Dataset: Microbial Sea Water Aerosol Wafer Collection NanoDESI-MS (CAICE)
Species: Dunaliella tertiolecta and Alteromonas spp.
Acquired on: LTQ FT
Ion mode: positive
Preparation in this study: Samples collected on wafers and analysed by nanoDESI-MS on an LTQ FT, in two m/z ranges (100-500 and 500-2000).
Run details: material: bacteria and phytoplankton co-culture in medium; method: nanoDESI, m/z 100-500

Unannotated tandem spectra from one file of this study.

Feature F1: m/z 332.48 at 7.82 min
    203.09 : 5
    240.24 : 53
    273.17 : 45
    275.14 : 51
    287.14 : 27
    289.14 : 11
    314.27 : 5
    315.15 : 100

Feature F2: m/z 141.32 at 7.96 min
    94.97 : 6
    120.45 : 5
    122.99 : 16
    129.29 : 100
    129.89 : 14

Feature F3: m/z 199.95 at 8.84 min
    124.96 : 6
    138.95 : 14
    155.05 : 5
    167.02 : 100
    181.01 : 28
    187.74 : 20

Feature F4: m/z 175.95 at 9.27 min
    59.92 : 38
    115.98 : 28
    130.00 : 14
    131.00 : 14
    139.78 : 34
    149.03 : 24
    157.08 : 100
    157.99 : 75
    158.96 : 7

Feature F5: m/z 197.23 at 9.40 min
    122.96 : 11
    151.98 : 14
    160.62 : 100
    161.34 : 14
    165.02 : 16
    179.05 : 7

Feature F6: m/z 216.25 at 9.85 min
    68.93 : 100
    111.00 : 4
    171.09 : 4
    179.86 : 39
    180.68 : 26
    183.03 : 25
    198.09 : 15
    198.98 : 49

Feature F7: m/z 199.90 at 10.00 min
    110.92 : 11
    138.96 : 14
    163.86 : 6
    167.02 : 100
    181.04 : 31
    187.69 : 27

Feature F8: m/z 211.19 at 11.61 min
    123.00 : 46
    136.95 : 7
    150.99 : 12
    153.00 : 13
    164.96 : 6
    166.00 : 13
    167.05 : 24
    174.94 : 100
    178.97 : 37
    193.04 : 40
    193.96 : 8

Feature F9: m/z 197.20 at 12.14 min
    151.91 : 16
    160.66 : 100
    161.23 : 17
    165.05 : 5

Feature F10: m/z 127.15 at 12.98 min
    80.87 : 9
    94.91 : 15
    108.93 : 100
    114.82 : 4
    115.82 : 14

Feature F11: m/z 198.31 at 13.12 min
    130.91 : 19
    165.00 : 5
    166.99 : 100
    181.00 : 21

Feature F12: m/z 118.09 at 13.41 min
    71.95 : 14
    99.92 : 82
    101.01 : 8
    105.89 : 100
    106.56 : 16
